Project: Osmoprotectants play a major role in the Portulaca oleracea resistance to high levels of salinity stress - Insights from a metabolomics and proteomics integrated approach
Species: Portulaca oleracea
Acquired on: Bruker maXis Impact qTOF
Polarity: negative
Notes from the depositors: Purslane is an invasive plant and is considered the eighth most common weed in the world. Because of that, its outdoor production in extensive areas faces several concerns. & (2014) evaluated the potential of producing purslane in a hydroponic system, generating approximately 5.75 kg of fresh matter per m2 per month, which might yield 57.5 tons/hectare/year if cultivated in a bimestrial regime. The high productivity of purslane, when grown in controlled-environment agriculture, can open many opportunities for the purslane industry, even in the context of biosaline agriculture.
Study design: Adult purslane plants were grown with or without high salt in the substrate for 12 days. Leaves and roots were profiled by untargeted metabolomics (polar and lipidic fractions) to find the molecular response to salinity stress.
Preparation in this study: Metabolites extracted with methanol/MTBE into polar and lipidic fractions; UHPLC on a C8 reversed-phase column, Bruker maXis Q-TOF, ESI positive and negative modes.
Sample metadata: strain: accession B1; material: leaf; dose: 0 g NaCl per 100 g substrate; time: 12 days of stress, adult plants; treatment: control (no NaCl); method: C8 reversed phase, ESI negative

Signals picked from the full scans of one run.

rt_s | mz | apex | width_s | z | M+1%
4 | 656.9 | 2.0e4 | 1 | - | -
4 | 894.8 | 4.2e3 | 2 | - | -
4 | 207.0 | 2.1e3 | 4 | - | -
5 | 386.9 | 1.2e3 | 3 | - | -
5 | 452.9 | 5.0e4 | 2 | 1 | 5
5 | 182.0 | 6.6e2 | 2 | - | -
5 | 113.0 | 7.1e4 | 5 | 1 | 2
6 | 316.9 | 8.4e4 | 4 | 1 | 4
6 | 249.0 | 7.3e4 | 4 | 1 | 3
6 | 384.9 | 6.1e4 | 4 | 1 | 4
6 | 792.9 | 1.9e4 | 2 | 1 | 10
6 | 827.4 | 1.8e3 | 3 | - | -
6 | 895.3 | 1.7e3 | 3 | - | -
6 | 861.3 | 1.5e3 | 4 | - | -
6 | 759.4 | 9.4e2 | 3 | - | -
6 | 520.9 | 4.2e4 | 3 | 1 | 6
6 | 588.9 | 3.7e4 | 4 | 1 | 7
6 | 656.9 | 2.4e4 | 2 | 1 | 7
6 | 724.9 | 2.0e4 | 4 | 1 | 8
6 | 928.8 | 8.6e3 | 2 | 1 | 17
6 | 826.9 | 6.2e3 | 2 | 1 | 14
6 | 996.8 | 5.6e3 | 3 | - | -
6 | 962.8 | 4.6e3 | 3 | 1 | 23
6 | 929.3 | 1.3e3 | 3 | - | -
6 | 963.3 | 1.3e3 | 3 | - | -
6 | 997.3 | 1.1e3 | 3 | - | -
6 | 181.0 | 1.8e4 | 3 | - | -
6 | 860.8 | 1.5e4 | 2 | 1 | 12
6 | 894.8 | 6.0e3 | 2 | 1 | 13
6 | 758.9 | 2.8e3 | 3 | - | -
6 | 793.4 | 1.5e3 | 3 | - | -
10 | 97.0 | 8.8e2 | 34 | - | -
43 | 235.9 | 1.2e3 | 2 | - | -
45 | 389.9 | 2.1e3 | 2 | - | -
46 | 588.9 | 6.1e2 | 3 | - | -
46 | 115.0 | 1.2e4 | 5 | 1 | 14
46 | 131.0 | 4.1e3 | 5 | 1 | 17
46 | 161.0 | 3.5e3 | 5 | - | -
46 | 729.9 | 2.2e3 | 4 | - | -
46 | 958.8 | 1.2e3 | 2 | - | -
46 | 901.3 | 9.6e2 | 3 | - | -
46 | 844.4 | 8.3e2 | 1 | - | -
46 | 501.9 | 1.6e4 | 4 | - | -
46 | 614.9 | 7.6e3 | 3 | - | -
46 | 730.9 | 2.8e3 | 4 | 1 | 65
46 | 846.9 | 1.5e3 | 2 | - | -
46 | 845.4 | 1.4e3 | 3 | 1 | 60
46 | 902.8 | 1.0e3 | 3 | - | -
46 | 957.8 | 1.0e3 | 2 | - | -
46 | 842.9 | 1.0e3 | 3 | - | -
46 | 586.9 | 7.9e2 | 2 | - | -
46 | 787.4 | 7.8e2 | 3 | - | -
46 | 788.4 | 7.8e2 | 2 | - | -
47 | 273.0 | 1.2e5 | 4 | 1 | 24
47 | 386.9 | 3.0e4 | 4 | 1 | 37
47 | 502.9 | 2.0e4 | 4 | 1 | 35
47 | 388.9 | 1.3e4 | 4 | 1 | 30
47 | 616.9 | 7.3e3 | 4 | 1 | 45
47 | 615.9 | 5.3e3 | 4 | - | -
47 | 844.9 | 2.0e3 | 4 | 1 | 69
47 | 277.0 | 1.8e3 | 5 | - | -
47 | 843.9 | 1.3e3 | 4 | - | -
47 | 303.9 | 1.3e3 | 4 | - | -
47 | 902.3 | 1.2e3 | 3 | - | -
47 | 901.9 | 1.1e3 | 3 | - | -
47 | 472.9 | 8.2e2 | 3 | - | -
47 | 958.3 | 8.1e2 | 2 | - | -
47 | 245.0 | 7.4e2 | 2 | - | -
47 | 87.0 | 6.3e2 | 3 | - | -
47 | 500.9 | 3.0e4 | 4 | - | -
47 | 159.0 | 2.6e4 | 4 | 1 | 14
47 | 728.9 | 2.4e3 | 3 | - | -
47 | 959.8 | 1.5e3 | 3 | 1 | 77
47 | 844.4 | 1.1e3 | 2 | - | -
47 | 959.3 | 8.6e2 | 3 | - | -
47 | 903.8 | 5.6e2 | 3 | - | -
50 | 227.0 | 3.4e3 | 2 | - | -
50 | 424.9 | 1.7e3 | 1 | - | -
50 | 295.0 | 1.4e3 | 1 | - | -
50 | 310.9 | 2.4e3 | 3 | - | -
50 | 242.9 | 2.0e3 | 3 | - | -
50 | 394.9 | 2.7e3 | 2 | - | -
50 | 326.9 | 1.8e3 | 2 | - | -
50 | 410.9 | 1.8e3 | 3 | - | -
50 | 378.9 | 1.4e3 | 2 | - | -
51 | 516.8 | 1.0e3 | 2 | - | -
51 | 113.0 | 6.4e3 | 3 | - | -
51 | 129.0 | 4.8e3 | 3 | - | -
51 | 280.9 | 2.8e3 | 2 | - | -
51 | 364.9 | 2.3e3 | 2 | - | -
51 | 264.9 | 2.0e3 | 3 | - | -
51 | 348.9 | 1.7e3 | 2 | - | -
51 | 432.9 | 1.4e3 | 2 | - | -
51 | 380.8 | 1.2e3 | 2 | - | -
51 | 296.9 | 1.9e3 | 2 | - | -
51 | 196.9 | 1.3e3 | 3 | - | -
51 | 448.8 | 1.2e3 | 2 | - | -
52 | 235.9 | 8.6e2 | 3 | - | -
53 | 207.0 | 8.4e2 | 3 | - | -
55 | 225.1 | 3.2e3 | 2 | - | -
